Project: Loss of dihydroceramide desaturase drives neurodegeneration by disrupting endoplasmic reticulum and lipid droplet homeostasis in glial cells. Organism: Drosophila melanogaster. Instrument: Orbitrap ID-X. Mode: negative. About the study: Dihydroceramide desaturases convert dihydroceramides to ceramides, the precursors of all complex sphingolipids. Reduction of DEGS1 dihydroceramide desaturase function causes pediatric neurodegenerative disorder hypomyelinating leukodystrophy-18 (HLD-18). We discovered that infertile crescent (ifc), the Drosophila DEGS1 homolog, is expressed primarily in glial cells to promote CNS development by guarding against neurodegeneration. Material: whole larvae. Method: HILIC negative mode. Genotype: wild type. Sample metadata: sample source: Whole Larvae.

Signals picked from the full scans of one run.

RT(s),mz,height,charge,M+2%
270,93.001,2.3e4,-,-
270,243.146,1.4e4,1,-
271,114.936,2.9e4,-,-
271,165.040,1.5e5,1,2
271,74.025,3.4e4,-,-
272,128.035,1.8e5,-,-
272,99.020,6.8e4,-,-
272,174.017,4.7e4,-,-
272,343.053,1.3e4,-,-
272,100.986,1.3e4,-,-
272,221.093,1.2e4,-,-
272,91.030,4.8e4,-,-
272,141.021,2.5e4,-,-
272,93.001,2.0e4,-,-
273,71.014,1.2e4,-,-
273,87.009,1.2e5,1,-
273,115.004,1.0e5,-,-
273,166.054,7.3e4,-,-
273,174.017,4.9e4,-,-
273,183.016,1.5e4,-,-
273,197.007,1.3e4,-,-
273,373.038,1.3e4,-,-
274,178.051,1.3e5,-,-
274,117.075,9.2e4,-,-
274,351.057,2.0e4,-,-
274,132.929,1.8e4,-,-
274,99.020,5.6e4,-,-
275,123.902,4.2e4,-,-
275,141.021,2.2e4,-,-
276,99.020,6.4e4,1,-
276,130.931,4.1e4,-,-
276,132.868,1.6e4,-,-
276,373.039,1.3e4,-,-
276,113.024,4.5e4,-,-
276,359.042,4.4e4,1,-
277,117.075,1.3e5,1,-
277,123.902,4.6e4,-,-
277,114.936,3.5e4,-,-
277,274.951,2.7e4,-,-
277,125.900,2.1e4,-,-
277,134.048,1.5e4,-,-
277,125.899,1.5e4,-,-
277,101.024,4.5e4,-,-
277,141.021,2.1e4,1,-
278,91.022,1.0e5,-,-
278,175.029,2.6e4,-,-
278,112.986,2.1e4,-,-
278,99.020,5.9e4,-,-
278,116.025,2.0e4,-,-
278,116.075,1.7e4,-,-
278,392.072,1.2e4,-,-
279,99.926,1.4e4,-,-
279,784.153,5.8e4,1,8
280,128.035,1.5e5,-,-
280,116.928,1.1e5,-,-
280,363.073,8.5e4,1,2
280,88.040,6.8e4,-,-
280,115.004,5.2e4,-,-
280,391.571,3.0e4,2,-
280,211.084,2.4e4,-,-
280,294.029,1.8e4,-,-
280,362.077,1.7e4,-,-
280,175.030,1.4e4,-,-
280,173.489,1.3e4,-,-
281,120.012,1.3e4,-,-
281,391.572,1.9e4,-,-
282,110.985,1.4e4,-,-
282,83.025,5.6e4,-,-
283,116.928,1.0e5,-,-
283,153.017,1.5e4,-,-
283,112.040,1.2e4,-,-
284,366.109,8.1e4,-,-
284,194.068,1.2e4,-,-
284,167.021,1.4e5,-,-
284,115.053,4.3e4,-,-
285,143.035,1.4e5,-,-
285,83.025,5.0e4,-,-
285,134.895,4.4e4,-,-
285,85.030,2.2e4,-,-
285,142.051,1.7e4,-,-
285,267.074,1.3e4,-,-
285,113.024,1.9e5,-,-
285,178.037,1.8e5,1,-
285,101.024,1.6e5,-,-
285,71.014,1.3e5,1,-
285,88.040,6.1e4,-,-
285,179.056,5.5e4,-,-
285,131.035,5.1e4,1,-
285,119.035,2.7e4,-,-
285,125.024,2.1e4,-,-
285,173.488,1.7e4,-,-
286,143.035,1.3e5,-,-
286,83.025,4.8e4,-,-
286,281.249,1.8e4,-,-
286,95.014,1.4e4,-,-
287,88.040,6.2e4,-,-
287,136.892,1.4e4,-,-
287,114.054,8.0e4,-,-
287,99.020,5.9e4,-,-
288,178.037,1.5e5,-,-
288,114.058,1.3e5,-,-
288,114.059,4.9e4,-,-
288,202.083,2.3e4,1,-
288,231.099,1.7e4,-,-
288,784.154,1.2e4,-,-
288,113.036,2.1e4,-,-
288,114.060,2.0e4,-,-
288,94.982,1.8e4,-,-
289,383.100,1.6e5,1,3
289,157.037,1.2e5,1,-
289,129.019,9.4e4,-,-
289,382.104,3.3e4,-,-
289,291.049,6.0e4,1,-
289,112.052,5.7e4,1,-
290,99.020,6.5e4,-,-
290,91.022,9.5e4,-,-
290,188.963,1.2e4,-,-
291,147.030,1.1e5,-,-
291,179.056,6.0e4,-,-
291,281.088,2.6e4,-,-
291,242.052,2.0e4,-,-
291,102.056,1.9e4,-,-
291,85.030,1.7e4,-,-
291,283.030,1.5e4,-,-
291,259.094,1.3e4,-,-
291,222.978,1.2e4,-,-
291,78.959,1.9e5,-,-
292,99.020,6.4e4,-,-
292,114.936,2.5e4,-,-
292,91.030,4.0e4,-,-
292,90.010,2.6e4,-,-
293,97.041,4.5e4,-,-
293,76.970,6.3e4,-,-
293,123.902,3.8e4,-,-
294,128.035,1.7e5,-,-
294,191.020,6.0e4,1,-
294,114.936,2.9e4,-,-
294,91.022,1.0e5,-,-
294,100.986,1.2e4,-,-
295,166.054,7.2e4,-,-
295,394.077,1.4e4,-,-
295,114.936,3.3e4,-,-
295,157.052,2.0e4,-,-
296,116.929,4.2e4,-,-
296,89.024,2.0e5,-,-
296,245.078,7.9e4,1,-
297,163.040,1.9e4,-,-
297,119.050,4.5e4,-,-
298,88.040,9.1e4,-,-
299,202.079,1.3e5,-,-
299,99.020,7.3e4,-,-
299,130.041,1.2e4,-,-
300,168.078,4.2e4,-,-
300,112.986,3.1e4,-,-
300,123.902,3.4e4,-,-
300,214.072,1.6e4,-,-
300,141.021,2.9e4,-,-
300,155.002,2.6e4,-,-
301,76.970,1.1e5,-,-
301,110.985,7.2e4,-,-
301,463.159,5.1e4,-,-
301,391.154,3.9e4,-,-
301,384.126,3.5e4,-,-
301,103.040,2.8e4,-,-
301,118.051,2.5e4,-,-
301,174.957,1.5e4,-,-
301,399.096,1.5e4,-,-
301,245.089,1.4e4,-,-
301,148.044,1.4e4,-,-
301,91.022,1.2e5,-,-
301,74.025,4.1e4,-,-
301,157.052,2.3e4,-,-
302,91.030,4.7e4,-,-
302,354.031,1.6e4,-,-
303,383.122,1.8e5,-,-
303,223.073,1.4e5,-,-
303,202.071,1.0e5,-,-
303,360.130,4.7e4,-,-
303,216.043,3.1e4,-,-
303,256.237,2.5e4,-,-
303,346.056,2.4e4,-,-
303,96.976,1.5e4,-,-
303,74.991,1.3e4,-,-
303,134.061,8.7e4,-,-
303,173.488,7.9e4,-,-
303,523.251,6.3e4,-,-
303,342.175,4.7e4,-,-
303,201.071,2.8e4,-,-
303,145.051,2.5e4,-,-
303,205.062,1.6e4,-,-
303,133.053,1.5e4,-,-
303,218.040,1.5e4,-,-
303,172.063,1.5e4,-,-
303,179.712,1.2e4,-,-
304,128.035,2.0e5,-,-
304,161.046,1.8e5,-,-
304,199.170,1.9e4,-,-
304,117.035,1.4e4,-,-
304,106.042,1.3e4,-,-
304,180.423,1.2e4,-,-
304,206.046,7.3e4,-,-
304,83.025,7.3e4,-,-
304,363.149,2.9e4,-,-
304,208.062,2.6e4,-,-
304,224.076,1.9e4,-,-
304,162.056,2.0e5,-,-
304,112.052,7.2e4,-,-
304,136.077,4.5e4,-,-
304,188.035,1.9e4,-,-
304,147.033,1.6e4,-,-
304,132.046,1.5e4,-,-
304,146.025,1.5e4,-,-
304,524.253,1.5e4,-,-
304,169.098,1.2e4,-,-
305,88.040,1.0e5,-,-
305,107.050,7.4e4,-,-
305,93.009,1.4e5,-,-
306,371.136,1.6e4,-,-
306,160.040,1.5e4,-,-
306,125.900,1.5e4,-,-
306,116.072,8.2e4,-,-
306,173.489,5.6e4,-,-
306,320.092,3.1e4,-,-
306,148.040,2.9e4,-,-
306,182.075,2.0e4,-,-
306,683.353,1.6e4,-,-
306,245.034,1.5e4,-,-
306,72.009,1.4e4,-,-
306,144.046,1.3e4,-,-
306,285.046,1.3e4,-,-
306,162.049,1.2e4,-,-
307,94.982,1.8e4,-,-
307,128.035,1.8e5,-,-
307,187.109,5.6e4,-,-
307,250.094,2.4e4,-,-
307,150.056,1.2e4,-,-
308,91.022,1.2e5,-,-
308,101.024,1.1e5,-,-
308,222.099,3.1e4,-,-
308,181.075,2.8e4,-,-
308,94.982,2.1e4,-,-
308,544.230,1.4e4,-,-
308,130.041,1.9e4,-,-
308,217.048,1.6e4,-,-
308,131.091,1.3e4,-,-
308,146.082,1.4e5,-,-
308,160.062,2.3e4,-,-
308,121.029,2.3e4,-,-
308,204.034,1.7e4,-,-
309,100.040,1.6e4,-,-
309,116.072,7.0e4,-,-
309,132.067,1.4e4,-,-
310,137.024,5.0e4,-,-
311,119.035,3.3e4,-,-
311,188.068,2.2e4,-,-
312,130.087,1.2e5,-,-
312,350.048,8.5e4,1,-
312,296.942,3.0e4,-,-
312,293.099,1.5e4,-,-
312,157.052,1.5e4,-,-
312,122.878,3.7e4,-,-
313,90.010,2.9e4,-,-
313,209.067,1.6e4,-,-
314,93.009,2.0e5,-,-
314,89.024,1.9e5,-,-
314,217.119,2.6e4,1,-
314,157.052,2.0e4,-,-
314,154.947,1.6e4,-,-
315,91.022,1.1e5,-,-
315,119.050,8.2e4,-,-
315,97.041,4.5e4,-,-
315,100.986,1.2e4,-,-
315,91.030,4.4e4,-,-
315,253.093,1.4e4,-,-
316,141.021,2.6e4,1,-
316,172.958,1.6e4,-,-
316,101.025,9.1e4,-,-
317,71.014,5.6e4,-,-
317,114.936,1.9e4,-,-
317,91.022,1.2e5,-,-
317,124.007,7.8e4,-,-
318,74.025,3.3e4,-,-
318,157.052,2.1e4,-,-
318,112.052,6.5e4,-,-
318,309.109,4.6e4,1,-
319,99.020,7.3e4,-,-
319,91.030,4.0e4,-,-
319,90.010,3.1e4,-,-
319,397.116,2.4e4,1,-
319,121.041,1.6e4,-,-
319,143.035,1.6e5,-,-
319,114.936,2.2e4,-,-
319,369.120,2.1e4,-,-
321,95.980,4.7e4,-,-
321,283.030,2.0e4,-,-
321,173.488,1.3e4,-,-
321,149.045,2.6e4,-,-
321,121.041,1.8e4,-,-
322,360.129,1.5e5,1,-
322,114.936,2.5e4,-,-
322,242.052,3.1e4,1,-
322,145.051,2.0e4,-,-
323,87.009,8.7e4,-,-
323,76.970,8.7e4,-,-
323,85.030,3.9e4,-,-
323,153.017,1.5e4,-,-
323,178.051,1.2e5,-,-
323,168.043,1.6e4,-,-
323,79.957,1.2e4,-,-
324,131.035,1.2e5,-,-
324,118.051,2.5e4,-,-
324,102.028,1.9e4,-,-
324,157.052,1.5e4,-,-
324,366.108,1.1e5,-,-
324,337.077,7.1e4,-,-
324,547.171,4.7e4,1,-
324,141.017,1.7e4,-,-
325,304.071,3.5e4,1,-
325,74.025,3.6e4,-,-
325,107.035,1.3e4,-,-
325,125.007,1.2e4,-,-
326,85.030,4.1e4,-,-
326,149.045,3.7e4,-,-
326,546.174,1.2e4,-,-
326,119.035,1.4e5,-,-
327,128.035,1.7e5,-,-
327,240.052,1.2e4,-,-
327,471.071,8.0e4,-,-
327,180.060,5.6e4,-,-
327,141.021,2.9e4,-,-
327,162.049,1.7e4,-,-
327,112.052,7.2e4,-,-
327,278.982,1.2e4,-,-
328,99.020,6.6e4,-,-
328,149.046,4.3e4,-,-
328,207.051,2.2e4,-,-
328,82.030,1.9e4,-,-
328,125.036,1.2e4,-,-
328,97.041,4.5e4,-,-
328,239.077,4.3e4,-,-
328,352.064,3.9e4,-,-
328,134.047,3.5e4,-,-
328,346.037,1.9e4,-,-
328,121.041,1.9e4,-,-
328,312.937,1.6e4,-,-
328,202.067,1.4e4,-,-
329,83.025,6.3e4,-,-
329,119.054,4.6e4,-,-
329,346.068,4.1e4,-,-
329,346.041,3.7e4,-,-
329,98.025,3.6e4,-,-
329,141.021,3.2e4,-,-
329,173.488,2.6e4,-,-
329,202.087,2.4e4,-,-
329,141.031,2.0e4,-,-
329,202.057,1.9e4,-,-
329,112.052,8.2e4,-,-
329,119.025,3.5e4,-,-
329,157.052,2.1e4,-,-
329,71.015,1.8e4,-,-
329,118.053,1.3e4,-,-
330,132.020,1.4e4,-,-
330,218.067,1.2e4,-,-
330,255.233,1.5e5,-,-
330,88.041,1.2e5,1,-
330,424.033,6.6e4,-,-
330,222.062,6.4e4,1,-
330,227.202,5.3e4,-,-
330,134.047,4.4e4,-,-
330,114.936,4.1e4,-,-
330,121.041,2.3e4,-,-
330,596.119,1.6e4,-,-
330,171.078,1.5e4,-,-
330,201.071,1.4e4,-,-
330,307.115,1.4e4,-,-
330,335.065,1.2e4,-,-
330,159.031,1.2e4,-,-
331,178.051,1.8e5,-,-
331,91.022,1.3e5,-,-
331,249.055,8.9e4,1,-
331,202.071,7.1e4,-,-
331,91.030,4.4e4,-,-
331,173.488,3.6e4,-,-
331,359.119,3.3e4,-,-
331,281.249,3.1e4,-,-
331,225.186,2.9e4,-,-
331,125.900,2.8e4,-,-
331,284.268,2.3e4,-,-
331,96.960,1.7e4,-,-
331,130.041,1.4e4,-,-
331,499.151,1.3e4,-,-
331,133.041,1.2e4,-,-
331,102.056,4.8e4,-,-
332,116.072,5.6e4,-,-
332,368.037,2.9e4,-,-
332,160.062,2.8e4,-,-
332,715.102,2.1e4,1,-
332,86.515,1.6e4,-,-
332,548.103,1.3e4,-,-
332,347.052,1.4e5,-,-
